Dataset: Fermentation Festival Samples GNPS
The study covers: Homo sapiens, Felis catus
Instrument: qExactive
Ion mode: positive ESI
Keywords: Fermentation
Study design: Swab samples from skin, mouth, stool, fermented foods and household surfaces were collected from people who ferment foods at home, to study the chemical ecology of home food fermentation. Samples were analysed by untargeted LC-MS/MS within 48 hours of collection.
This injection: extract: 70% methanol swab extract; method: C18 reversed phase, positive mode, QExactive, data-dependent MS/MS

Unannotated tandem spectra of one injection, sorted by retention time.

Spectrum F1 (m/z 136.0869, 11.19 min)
M/Z,intensity
107.0604,1
109.0110,2
109.0763,26
119.0603,7
121.0887,2
136.0867,100

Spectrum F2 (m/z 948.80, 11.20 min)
M/Z,intensity
197.0114,15
213.0065,24
214.9855,29
229.0012,100
232.9957,12
240.9833,13
247.0116,22
254.9624,25
254.9986,20
267.0895,16
281.1048,20
325.0774,23
601.4852,64
769.6727,67

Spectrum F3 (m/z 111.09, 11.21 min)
M/Z,intensity
106.0150,1
111.0919,100

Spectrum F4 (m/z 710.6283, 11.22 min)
M/Z,intensity
109.1014,38
111.1170,16
121.1012,14
123.1168,21
135.1167,13
137.1323,12
149.1320,9
247.2415,7
265.2522,23
267.2685,10
409.3307,98
411.3459,100
437.3615,7
605.5500,40

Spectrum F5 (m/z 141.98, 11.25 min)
M/Z,intensity
100.0509,85
100.0873,9
100.9571,13
101.0716,4
112.0872,2
113.9639,14
118.9675,100
125.1074,6

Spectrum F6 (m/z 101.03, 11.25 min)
M/Z,intensity
101.0349,64
101.0713,100
101.0793,24
101.1077,24

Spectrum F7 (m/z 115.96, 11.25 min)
M/Z,intensity
115.9642,32
116.0707,5
116.0972,6
116.1073,32
116.1436,100

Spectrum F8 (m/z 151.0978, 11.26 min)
M/Z,intensity
105.0699,3
107.0858,6
109.0648,2
109.0762,9
110.0715,45
111.0793,74
124.0871,12
134.0712,9
151.0977,100

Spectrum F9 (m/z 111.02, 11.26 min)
M/Z,intensity
102.9565,45
106.0153,100

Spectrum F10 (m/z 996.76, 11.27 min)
M/Z,intensity
147.1198,43
209.0479,35
213.0061,26
229.0013,100
254.9617,30
267.0895,29
281.1050,38
293.1413,42
325.0774,57
339.0927,32
379.2505,31
409.1707,45
433.2970,66
601.4857,82

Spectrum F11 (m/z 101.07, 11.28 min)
M/Z,intensity
101.0349,65
101.0713,100
101.0793,19
101.1078,27

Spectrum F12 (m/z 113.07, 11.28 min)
M/Z,intensity
113.0598,16
113.0713,78
113.0838,19
113.0904,100
113.1074,95

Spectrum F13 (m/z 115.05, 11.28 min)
M/Z,intensity
115.0503,21
115.0948,100
115.1230,7

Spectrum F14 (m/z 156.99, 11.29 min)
M/Z,intensity
115.9642,100
116.9720,4
133.9745,17

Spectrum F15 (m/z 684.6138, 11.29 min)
M/Z,intensity
109.1014,25
111.1175,10
123.1169,14
137.1325,4
151.1475,3
165.1637,3
239.2368,17
267.2679,12
317.3140,3
366.4303,3
383.3150,100
411.3457,65
579.5334,29
607.5609,4

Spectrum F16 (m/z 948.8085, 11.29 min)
M/Z,intensity
197.0117,16
213.0064,28
214.9856,32
229.0012,100
232.9961,15
240.9828,15
247.0117,24
254.9624,22
254.9987,20
267.0894,15
281.1052,18
325.0766,20
601.4854,63
769.6733,61

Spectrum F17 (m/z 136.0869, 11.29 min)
M/Z,intensity
107.0604,1
108.0556,1
109.0107,2
109.0764,28
117.9595,1
119.0603,7
121.0635,1
121.0890,1
136.0868,100

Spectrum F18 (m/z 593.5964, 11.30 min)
M/Z,intensity
309.3258,22
310.3098,100
327.3364,12

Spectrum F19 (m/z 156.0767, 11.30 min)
M/Z,intensity
110.0715,100
114.0663,11
139.0742,11

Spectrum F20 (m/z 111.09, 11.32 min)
M/Z,intensity
102.9564,1
111.0919,100

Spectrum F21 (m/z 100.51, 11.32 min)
M/Z,intensity
100.0397,3
100.0509,8
100.0760,100
100.1125,5

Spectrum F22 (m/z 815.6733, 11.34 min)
M/Z,intensity
109.1016,3
162.8922,2
293.2090,4
321.2392,59
495.4381,9
548.9756,2
552.8728,2
559.4337,35
567.1917,3
587.3710,3
587.4638,38
600.0723,2
615.4972,27
815.6729,100

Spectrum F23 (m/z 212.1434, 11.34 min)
M/Z,intensity
120.0810,18
126.8925,4
181.1012,27
212.1430,100

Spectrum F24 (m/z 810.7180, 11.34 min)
M/Z,intensity
109.1012,38
111.1170,13
123.1169,22
149.1320,6
211.2057,14
229.0031,7
235.2423,6
263.2366,6
299.2572,16
495.4402,100
523.4724,7
537.4496,27
565.4857,24
593.5128,16

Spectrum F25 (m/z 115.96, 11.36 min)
M/Z,intensity
115.9646,24
116.0703,10
116.0812,4
116.1069,29
116.1436,100

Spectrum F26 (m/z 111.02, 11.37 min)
M/Z,intensity
102.9566,100

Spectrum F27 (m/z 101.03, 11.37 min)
M/Z,intensity
101.0349,75
101.0712,100
101.0792,20
101.1077,23

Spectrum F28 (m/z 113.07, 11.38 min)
M/Z,intensity
106.9323,3
113.0712,100

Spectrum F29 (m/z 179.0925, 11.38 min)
M/Z,intensity
110.0715,4
120.0564,4
121.0761,3
136.0871,3
137.0821,100
138.1022,6
155.9747,3
162.1030,5
179.0926,21

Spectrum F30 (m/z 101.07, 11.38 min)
M/Z,intensity
100.9571,1
101.0349,64
101.0713,100
101.0792,21
101.1077,25

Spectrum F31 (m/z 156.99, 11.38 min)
M/Z,intensity
111.0751,3
115.9643,100
116.9721,3
133.9746,19
139.1114,2

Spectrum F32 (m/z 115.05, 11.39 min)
M/Z,intensity
115.0504,41
115.0757,15
115.0871,20
115.0947,100
115.1232,6

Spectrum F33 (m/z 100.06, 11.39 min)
M/Z,intensity
100.0401,5
100.0509,14
100.0761,100
100.1124,5

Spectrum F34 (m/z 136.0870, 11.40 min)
M/Z,intensity
104.9422,1
107.0608,2
109.0110,1
109.0762,30
110.8700,1
117.9597,2
119.0601,8
121.0886,2
136.0868,100

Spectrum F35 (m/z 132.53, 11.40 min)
M/Z,intensity
100.0143,10
100.9573,4
101.0112,8
112.0357,6
113.9640,8
115.9643,12
116.9734,5
117.9596,100
118.9676,21
125.9720,3

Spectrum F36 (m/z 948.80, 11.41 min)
M/Z,intensity
197.0110,15
213.0060,29
214.9855,31
229.0011,100
232.9962,15
240.9827,14
247.0116,20
254.9621,19
254.9991,19
267.0891,16
281.1048,23
325.0759,24
601.4856,61
769.6721,67

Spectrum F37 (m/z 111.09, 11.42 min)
M/Z,intensity
110.0714,4
111.0554,1
111.0675,2
111.0919,100

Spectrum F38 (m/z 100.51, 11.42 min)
M/Z,intensity
100.0397,4
100.0508,10
100.0760,100
100.1127,5
100.9570,3

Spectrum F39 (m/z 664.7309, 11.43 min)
M/Z,intensity
254.2838,23
268.2994,2
282.3149,26
296.3306,2
464.5169,2
492.5493,24
494.5642,10
510.5600,100
538.5916,2

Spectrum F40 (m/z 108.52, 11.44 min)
M/Z,intensity
106.2127,100

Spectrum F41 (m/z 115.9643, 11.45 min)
M/Z,intensity
100.3021,6
104.5693,9
115.9641,100

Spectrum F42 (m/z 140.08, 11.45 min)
M/Z,intensity
116.9720,100
122.0714,17
123.0556,2
123.0917,4
140.0817,28

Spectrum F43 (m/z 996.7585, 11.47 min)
M/Z,intensity
147.1199,52
209.0478,47
213.0058,34
214.9858,29
229.0011,100
254.9625,34
254.9983,35
281.1049,42
293.1418,42
325.0769,64
339.0929,31
409.1705,47
433.2978,65
601.4857,72

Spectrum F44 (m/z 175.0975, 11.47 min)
M/Z,intensity
107.0607,4
124.0564,4
130.0321,7
131.0852,9
134.0710,32
135.0791,7
148.0867,18
175.0977,100

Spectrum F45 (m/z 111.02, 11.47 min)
M/Z,intensity
109.0095,100

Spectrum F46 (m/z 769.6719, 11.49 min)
M/Z,intensity
197.0117,17
198.9909,13
210.9915,3
213.0057,32
214.9854,48
229.0009,100
230.9810,10
232.9959,20
247.0114,26
248.9902,10
267.0904,4
283.0841,4
435.2763,4
769.6674,12

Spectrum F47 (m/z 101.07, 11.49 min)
M/Z,intensity
101.0349,16
101.0713,100
101.1078,10
101.1156,1

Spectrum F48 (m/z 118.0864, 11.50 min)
M/Z,intensity
100.1124,83
101.0600,8
118.0864,100

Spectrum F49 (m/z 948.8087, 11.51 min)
M/Z,intensity
197.0116,10
213.0070,31
214.9855,13
229.0012,100
247.0109,10
254.9609,13
255.0006,11
267.0893,12
268.9773,10
281.1041,10
325.0776,11
601.4865,67
769.6698,68
842.6829,8

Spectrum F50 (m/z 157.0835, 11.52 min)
M/Z,intensity
115.0865,11
115.9643,100
133.9745,18
157.0834,83

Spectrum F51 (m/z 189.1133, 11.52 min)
M/Z,intensity
107.0606,45
148.0868,65
172.0867,2
189.1133,100

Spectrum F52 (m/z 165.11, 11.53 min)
M/Z,intensity
107.0606,27
124.0869,22
148.0867,70
165.1133,100

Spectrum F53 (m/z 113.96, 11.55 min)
M/Z,intensity
100.0060,20
113.9638,100

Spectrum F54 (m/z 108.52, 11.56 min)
M/Z,intensity
108.0810,100

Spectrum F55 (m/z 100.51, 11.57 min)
M/Z,intensity
100.0761,100
100.1124,13
100.9569,25

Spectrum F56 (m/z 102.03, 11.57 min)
M/Z,intensity
100.0061,100

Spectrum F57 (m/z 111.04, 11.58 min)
M/Z,intensity
102.9568,86
108.5181,100

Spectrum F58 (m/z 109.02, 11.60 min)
M/Z,intensity
109.0651,46
109.0765,100
109.0838,18
109.1015,95

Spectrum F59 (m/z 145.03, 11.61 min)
M/Z,intensity
103.9558,13
104.0089,6
121.9662,82
122.0193,100

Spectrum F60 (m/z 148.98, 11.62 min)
M/Z,intensity
105.0334,28
107.9066,3
107.9506,44
113.9637,6
121.0284,38
121.9661,10
125.9610,28
130.9663,82
131.0490,7
148.9768,100
